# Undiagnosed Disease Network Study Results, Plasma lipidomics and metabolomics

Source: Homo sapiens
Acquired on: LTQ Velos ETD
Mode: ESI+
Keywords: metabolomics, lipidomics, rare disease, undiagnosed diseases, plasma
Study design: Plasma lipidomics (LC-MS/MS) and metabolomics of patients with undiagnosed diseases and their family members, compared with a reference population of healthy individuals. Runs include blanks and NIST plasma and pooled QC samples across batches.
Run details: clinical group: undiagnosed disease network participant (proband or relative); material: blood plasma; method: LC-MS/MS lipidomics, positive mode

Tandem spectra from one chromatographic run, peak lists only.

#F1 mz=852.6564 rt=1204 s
[343.0512,6];[464.0768,15]
[488.3249,13];[490.3616,13]
[511.6718,6];[543.1266,6]
[553.2739,7];[561.6529,5]
[565.7396,8];[669.6291,9]
[689.4353,7];[711.5473,15]
[731.5418,5];[757.6943,6]
[763.4739,6];[768.5015,7]
[769.5409,7];[770.5195,10]
[792.5187,24];[793.5201,70]
[794.5272,100];[809.4855,7]
[816.5690,8];[817.8025,10]
[832.5611,10];[833.8575,21]
[834.5907,19];[835.5200,5]

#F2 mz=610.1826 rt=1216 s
[147.0655,4];[149.0447,14]
[221.0842,31];[239.0948,9]
[266.9987,11];[281.0510,21]
[285.0095,20];[299.0614,14]
[355.0696,100];[400.9841,15]
[415.0364,11]

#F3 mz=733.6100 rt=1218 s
[184.0730,100];[185.0766,26]
[186.0774,10]

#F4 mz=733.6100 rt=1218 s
[184.0074,100];[184.9969,31]
[185.9895,14];[715.5499,22]

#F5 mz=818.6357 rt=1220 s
[184.1044,15];[677.2614,7]
[689.9895,7];[758.5723,11]
[759.5054,60];[760.5606,100]

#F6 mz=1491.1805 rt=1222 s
[731.6315,50];[732.5969,48]
[760.5728,93];[761.5544,80]
[774.6925,8];[775.6412,8]
[943.6226,100];[944.6538,96]

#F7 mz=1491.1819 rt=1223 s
[731.5425,56];[760.5341,86]
[774.5466,10];[943.5677,100]

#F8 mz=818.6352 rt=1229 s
[184.0318,29];[677.4308,5]
[759.4720,17];[760.4829,100]
[786.4645,8]

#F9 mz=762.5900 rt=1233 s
[183.9612,100];[184.9899,27]
[186.0078,10]

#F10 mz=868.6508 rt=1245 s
[808.5524,10];[809.5056,36]
[810.5330,100]

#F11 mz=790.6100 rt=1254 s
[124.9997,4];[184.0732,100]
[185.0768,41];[186.0776,41]
[187.0810,9]

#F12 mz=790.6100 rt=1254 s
[184.0215,100];[185.0057,54]
[186.0341,46];[187.0115,10]

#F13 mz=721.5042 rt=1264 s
[184.0563,100];[185.0336,17]
[524.3351,5];[575.0760,4]
[575.7557,4];[596.6210,14]
[597.5117,8]

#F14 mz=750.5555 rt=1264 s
[146.9817,24];[184.0731,100]
[185.0767,22];[186.0775,8]
[604.5366,7];[626.5190,12]

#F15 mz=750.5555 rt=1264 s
[184.0211,54];[185.0243,12]
[361.2571,6];[364.2793,15]
[390.2461,28];[392.3149,8]
[603.7201,4];[604.6514,7]
[609.5461,4];[625.5236,65]
[626.5067,100];[663.4990,7]
[707.5889,6];[732.5494,6]

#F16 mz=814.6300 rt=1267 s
[183.9792,100];[184.9790,9]
[796.6202,4]

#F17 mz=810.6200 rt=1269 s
[183.9851,100];[184.9486,5]
[626.4832,15];[627.5439,6]
[749.6535,12];[750.4315,86]
[751.4275,34];[791.4958,5]
[792.5098,10]

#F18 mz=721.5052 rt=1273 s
[184.0731,100];[185.0767,26]
[186.0776,14]

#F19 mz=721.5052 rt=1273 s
[183.9709,100];[184.9720,33]
[185.9713,16];[479.5133,5]
[480.3149,6];[597.4534,7]

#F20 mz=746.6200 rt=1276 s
[184.0461,100];[184.9987,18]
[604.5579,6];[605.5178,39]
[728.5846,8]

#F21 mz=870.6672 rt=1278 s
[811.4557,17];[812.5930,100]
[870.6719,8]

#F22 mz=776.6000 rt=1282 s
[184.0731,100];[185.0767,20]
[186.0776,6];[385.2732,55]
[392.2920,11];[652.5355,4]

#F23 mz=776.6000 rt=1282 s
[184.0429,13];[385.2681,38]
[392.2713,100];[652.4971,7]
[758.5237,13]

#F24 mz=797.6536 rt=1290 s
[184.0021,100];[184.9420,6]
[737.4302,10];[738.4417,10]
[779.5526,16]

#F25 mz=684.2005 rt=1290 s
[147.0656,10];[149.0448,30]
[207.0322,10];[221.0844,45]
[223.0637,7];[225.0429,27]
[239.0951,12];[266.9990,10]
[281.0511,19];[285.0097,19]
[299.0617,12];[341.0176,100]
[355.0700,59];[359.0285,65]
[400.9844,18];[418.9950,5]
[429.0885,31];[475.0035,8]

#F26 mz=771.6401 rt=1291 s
[183.9756,100];[710.5312,5]
[711.4500,23];[712.4194,8]
[753.5042,14]

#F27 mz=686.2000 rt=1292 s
[147.0655,19];[149.0447,54]
[207.0321,14];[221.0842,70]
[222.0846,17];[223.0796,22]
[225.0429,36];[227.0389,14]
[239.0947,19];[266.9986,12]
[281.0513,20];[283.0477,12]
[285.0095,23];[287.0063,15]
[341.0172,90];[342.0179,52]
[343.0150,100];[355.0693,49]
[356.0699,31];[357.0669,60]
[359.0280,62];[360.0287,38]
[361.0255,75];[402.9814,18]
[429.0870,19];[430.0898,12]
[431.0863,45];[477.0011,11]

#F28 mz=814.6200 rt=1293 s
[184.0233,100];[185.0229,23]
[186.0530,5];[814.6191,11]

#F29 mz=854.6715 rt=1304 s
[184.0344,9];[291.1366,9]
[490.3104,9];[492.3558,37]
[520.4180,26];[671.5513,20]
[740.5633,22];[749.4606,8]
[753.5144,13];[768.7770,10]
[769.5541,43];[791.7438,18]
[792.4368,9];[794.5626,45]
[795.5629,95];[796.6414,77]
[797.5307,9];[810.8708,11]
[811.5591,11];[812.6370,11]
[818.5630,17];[819.7624,21]
[820.6406,15];[822.6993,26]
[825.0070,29];[828.5434,9]
[836.6104,100];[837.6265,51]

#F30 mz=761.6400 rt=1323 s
[184.0175,100];[184.9993,31]
[186.0070,10];[743.5898,15]

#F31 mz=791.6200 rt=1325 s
[184.0731,100];[185.0767,30]
[186.0775,19]

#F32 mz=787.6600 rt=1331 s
[184.0167,100];[185.0328,26]
[186.0354,8];[769.6655,20]

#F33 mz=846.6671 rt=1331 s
[130.9759,6];[146.9814,30]
[184.0733,100];[194.7763,6]
[243.1522,5];[270.8432,5]
[400.4682,6];[641.5864,28]
[663.5627,37];[767.7898,7]
[787.5565,55]

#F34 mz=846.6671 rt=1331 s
[661.5087,18];[786.4448,7]
[787.4763,100];[788.5907,47]
[807.4513,4];[816.3632,11]

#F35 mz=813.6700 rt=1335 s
[183.9916,100];[184.9888,29]
[185.9943,7];[794.5684,6]
[795.5605,21]

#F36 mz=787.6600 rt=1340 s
[184.0083,100];[185.0448,22]
[186.0512,8];[768.6640,5]
[769.6100,20]

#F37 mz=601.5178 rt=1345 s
[135.0675,7];[149.0640,8]
[163.0925,5];[177.0540,5]
[189.0934,5];[245.2122,17]
[247.2418,9];[263.2342,30]
[265.2411,30];[301.3441,5]
[319.2749,40];[321.2948,10]
[335.2878,6];[337.2601,16]
[339.3106,36];[419.3517,6]
[433.3672,6];[447.3955,6]
[489.3872,9];[491.4624,6]
[503.4087,11];[505.4175,6]
[509.4763,37];[517.4394,6]
[527.4745,83];[545.4882,100]
[583.4991,28];[601.5236,56]

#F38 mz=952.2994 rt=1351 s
[236.9595,19];[681.0169,8]
[902.0825,11];[903.1099,100]

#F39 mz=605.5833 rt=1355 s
[299.2503,81];[346.3396,77]
[569.6384,6];[570.5315,92]
[588.4642,100]

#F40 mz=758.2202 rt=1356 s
[147.0655,21];[149.0448,55]
[167.0553,7];[184.0731,20]
[207.0321,9];[221.0843,48]
[223.0639,4];[225.0429,25]
[239.0950,15];[266.9989,6]
[281.0511,100];[285.0098,11]
[299.0615,62];[326.9656,11]
[341.0175,70];[344.9765,13]
[355.0699,45];[359.0285,49]
[400.9849,4];[415.0367,57]
[429.0883,19];[475.0023,8]
[503.1069,5]

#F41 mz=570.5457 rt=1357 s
[121.1169,4];[123.1222,4]
[125.0778,2];[134.9922,10]
[137.0358,5];[139.1185,2]
[149.0873,5];[151.0209,3]
[153.0616,2];[163.1482,3]
[207.1846,3];[225.1798,49]
[226.2719,3];[253.2638,3]
[254.2990,25];[283.1839,2]
[299.2774,44];[327.3359,2]
[328.3364,17];[514.5198,2]
[553.5361,2];[570.5421,100]

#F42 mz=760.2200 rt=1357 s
[147.0656,8];[149.0448,28]
[184.0732,100];[221.0843,19]
[223.0804,4];[225.0426,10]
[239.0955,6];[281.0510,36]
[282.0515,12];[283.0483,15]
[285.0092,4];[299.0617,22]
[300.0624,8];[301.0597,8]
[341.0176,19];[342.0180,9]
[343.0152,15];[346.9720,4]
[355.0706,11];[356.0707,6]
[357.0672,10];[359.0285,12]
[360.0284,7];[361.0261,9]
[415.0357,10];[416.0374,6]
[417.0350,15];[431.0844,4]

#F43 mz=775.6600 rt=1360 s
[184.0023,100];[184.9634,26]
[185.9695,7];[756.5891,11]
[757.5682,11]

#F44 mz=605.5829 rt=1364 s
[264.1974,10];[265.2092,8]
[299.1996,74];[345.2912,4]
[346.2723,74];[569.6099,8]
[570.4828,100];[587.5959,36]
[588.4756,93]

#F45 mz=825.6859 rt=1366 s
[183.9801,100];[765.4794,6]
[766.4838,28];[807.5763,20]

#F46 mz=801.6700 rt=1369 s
[184.0577,100];[185.0383,18]
[186.0370,4];[782.6294,14]
[783.7549,15]

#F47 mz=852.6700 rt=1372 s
[183.9851,100];[184.9808,22]
[185.9761,5];[792.5722,8]
[793.5769,13]

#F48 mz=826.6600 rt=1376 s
[183.9430,100];[184.9257,22]
[185.9631,7];[796.3795,7]

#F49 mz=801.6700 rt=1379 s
[184.0294,100];[185.0016,13]
[782.6654,7];[783.6940,10]
[801.6770,6]

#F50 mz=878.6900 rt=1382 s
[183.9965,100];[185.0322,25]
[186.0281,6];[860.6428,4]

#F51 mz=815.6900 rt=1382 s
[183.9899,100];[184.9908,28]
[185.9919,9];[691.5319,7]
[796.5641,9];[797.6024,40]
[798.5610,4]
